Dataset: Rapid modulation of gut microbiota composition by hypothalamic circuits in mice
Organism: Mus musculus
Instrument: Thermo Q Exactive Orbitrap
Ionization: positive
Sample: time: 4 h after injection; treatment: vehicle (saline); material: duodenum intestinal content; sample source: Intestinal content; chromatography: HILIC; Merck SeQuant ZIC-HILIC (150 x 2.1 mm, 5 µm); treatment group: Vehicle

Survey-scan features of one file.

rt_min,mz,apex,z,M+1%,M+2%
22.04,197.1285,3.2e4,-,-,-
22.04,138.1025,3.0e4,-,-,-
22.04,154.0498,3.0e4,-,-,-
22.04,144.1383,2.8e4,-,-,-
22.04,182.1176,2.8e4,-,-,-
22.09,129.1047,3.0e4,-,-,-
22.26,150.0583,7.2e5,-,-,-
22.31,79.9898,5.2e5,-,-,-
22.31,182.1540,2.8e4,-,-,-
22.37,144.9821,1.3e6,-,-,-
22.37,174.1349,3.3e4,-,-,-
22.42,137.0458,1.1e6,-,-,-
22.42,214.1185,2.8e4,-,-,-
22.42,174.1237,2.8e4,-,-,-
22.42,239.1486,2.7e4,-,-,-
22.47,223.9616,3.9e4,-,-,-
22.53,130.1590,9.0e5,-,-,-
22.53,76.0394,6.2e5,-,-,-
22.53,209.9459,1.5e5,-,-,-
22.53,83.0400,1.3e5,-,-,-
22.53,218.9809,3.0e4,-,-,-
22.53,293.8956,2.9e4,-,-,-
22.58,638.5717,9.3e4,-,-,-
22.58,189.1022,3.3e4,-,-,-
22.58,184.9330,2.9e4,-,-,-
22.63,154.0723,3.4e4,-,-,-
22.63,114.0743,3.1e4,-,-,-
22.63,195.0055,3.1e4,-,-,-
22.69,154.9902,5.7e4,-,-,-
22.69,174.1125,3.3e4,-,-,-
22.74,197.0008,4.4e5,-,-,-
22.74,180.9897,8.6e4,-,-,-
22.74,230.9148,5.2e4,-,-,-
22.79,83.0804,1.2e5,-,-,-
22.90,115.0695,9.7e5,-,-,-
22.90,130.1590,9.2e5,-,-,-
22.90,138.0491,8.1e4,-,-,-
22.95,144.9821,1.2e6,-,-,-
22.95,79.9898,5.1e5,-,-,-
22.95,125.1073,6.9e4,-,-,-
